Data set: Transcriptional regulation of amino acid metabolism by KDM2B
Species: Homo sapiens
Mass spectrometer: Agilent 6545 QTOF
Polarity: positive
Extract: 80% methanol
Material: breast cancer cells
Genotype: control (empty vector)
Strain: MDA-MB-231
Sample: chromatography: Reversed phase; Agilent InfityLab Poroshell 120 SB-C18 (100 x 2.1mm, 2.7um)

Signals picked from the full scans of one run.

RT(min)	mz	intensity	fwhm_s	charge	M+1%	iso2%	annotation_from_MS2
1.21	90.0553	9.4e6	5	-	-	-
1.21	271.9637	6.4e6	3	1	6	-
1.21	249.9818	5.7e6	5	-	-	-
1.21	214.0055	5.5e6	5	1	5	-
1.21	188.1752	5.5e6	5	-	-	-	N1-Acetylspermidine, C9H21N3O [M+H]+
1.21	142.0471	5.1e6	5	-	-	-
1.21	261.0100	4.1e6	6	1	7	34
1.21	320.8644	3.6e6	7	-	-	-
1.21	164.0288	3.3e6	4	-	-	-
1.21	318.9690	3.2e6	4	-	-	-
1.21	158.9214	2.6e6	6	-	-	-
1.21	391.9222	2.3e6	3	-	-	-
1.21	310.9980	2.2e6	3	-	-	-
1.21	320.9652	2.1e6	4	1	23	-
1.21	218.1855	1.9e6	4	-	-	-
1.21	251.9792	1.8e6	5	-	-	-
1.21	207.9975	1.6e6	5	-	-	-
1.22	192.0238	2.2e7	5	1	6	-
1.22	120.9659	2.1e7	7	-	-	-
1.22	311.9822	8.7e6	5	1	5	-
1.22	333.9635	5.3e6	5	1	5	-
1.22	383.1141	3.2e6	5	1	16	-
1.22	126.0216	3.0e6	3	-	-	-	C2H7NO3S [M+H]+
1.22	152.0313	2.9e6	5	-	-	-
1.22	453.9218	2.1e6	4	-	-	-
1.22	326.0130	1.8e6	5	-	-	-
1.22	304.0312	1.8e6	5	-	-	-
1.22	380.9684	1.7e6	5	-	-	-
1.22	361.0582	1.5e6	4	-	-	-
1.24	137.0705	1.6e8	4	1	8	-
1.24	148.0598	1.5e8	5	1	5	1	glutamic acid, C5H9NO4 [M+H]+
1.24	98.9844	8.9e7	4	-	-	-
1.24	162.1119	6.4e7	4	1	7	-	C7H16NO3+
1.24	170.0420	5.0e7	5	1	5	1
1.24	120.0653	1.5e7	5	1	5	-
1.24	262.9058	1.0e7	6	-	-	-
1.24	290.0004	9.0e6	4	1	5	-
1.24	84.0448	8.4e6	6	-	-	-
1.24	102.0551	7.0e6	6	-	-	-
1.24	323.0107	6.5e6	5	-	-	-
1.24	240.9237	4.5e6	5	-	-	-
1.24	409.9589	4.1e6	3	-	-	-
1.24	382.8644	3.4e6	4	-	-	-
1.24	131.0101	3.3e6	3	-	-	-
1.24	431.9407	2.7e6	5	1	6	-
1.24	387.9766	2.1e6	3	1	6	-
1.24	278.8797	1.5e6	6	-	-	-
1.25	118.0861	2.0e7	5	1	5	-
1.25	198.0963	6.4e6	6	1	7	-
1.25	186.0156	2.2e6	5	-	-	-
1.26	114.0662	2.1e7	3	-	-	-	C4H8N3O+
1.26	309.1278	5.3e6	5	-	-	-
1.27	180.0860	1.8e6	14	-	-	-
1.28	310.1117	5.8e6	5	1	13	2
1.28	129.0655	5.4e6	4	-	-	-	C5H9N2O2+
1.29	132.0765	2.5e8	4	1	5	-	C4H10N3O2+
1.29	146.1171	1.3e7	3	-	-	-	C7H16NO2+
1.29	263.1455	3.2e6	3	1	11	-
1.29	332.0942	2.5e6	6	1	13	-
1.29	154.0582	2.3e6	5	-	-	-
1.30	185.0413	1.6e6	6	-	-	-
1.31	116.0706	5.8e8	4	1	5	-	C5H10NO2+
1.31	231.1331	5.5e6	4	1	11	-	C10H19N2O4+
1.31	127.0387	2.6e6	23	-	-	-
1.33	138.0521	2.8e7	4	1	5	-
1.33	179.0478	7.0e6	3	-	-	-	C5H10N2O3S [M+H]+
1.33	145.0492	4.8e6	22	-	-	-
1.33	162.0756	4.6e6	3	-	-	-
1.33	160.0339	3.9e6	4	-	-	-
1.33	201.0300	2.7e6	4	1	7	-
1.33	244.0782	2.7e6	6	-	-	-
1.35	90.9770	3.1e6	6	-	-	-
1.36	265.1109	1.9e7	10	1	11	4	C12H17N4OS+
1.36	652.0521	6.4e6	6	1	19	5
1.36	630.0690	6.3e6	5	1	18	5
1.36	134.0266	4.5e6	3	-	-	-
1.36	674.0341	3.3e6	6	1	18	5
1.36	335.0933	2.3e6	5	1	14	-
1.36	219.0967	1.7e6	7	-	-	-
1.37	608.0862	2.1e6	6	1	21	7
1.37	122.0711	1.7e6	10	-	-	-
1.38	296.0453	2.5e6	3	1	9	31
1.39	472.0000	6.5e6	3	1	11	3
1.39	529.9836	6.4e6	6	1	12	4
1.39	551.9658	3.0e6	6	1	11	-
1.41	428.0367	4.1e7	3	1	10	2
1.41	450.0180	2.0e7	3	1	11	3	Adenosine 5'-diphosphate, C10H15N5O10P2 [M+Na]+
1.41	118.0862	1.7e7	3	1	5	-
1.41	193.0634	7.5e6	3	-	-	-
1.41	508.0021	7.3e6	7	1	11	4
1.41	324.0579	5.9e6	3	-	-	-
1.41	175.1072	4.1e6	3	-	-	-
1.41	128.0703	3.6e6	4	-	-	-	C6H10NO2+
1.41	277.1022	3.3e6	6	-	-	-	C10H17N2O7+
1.41	101.0599	3.1e6	3	-	-	-	C5H9O2+
1.41	194.0474	2.5e6	3	-	-	-	C6H12NO4S+
1.41	100.0759	2.3e6	4	-	-	-
1.41	560.0768	2.2e6	3	1	20	-
1.41	346.0404	2.1e6	3	-	-	-
1.42	131.1176	7.3e6	3	-	-	-
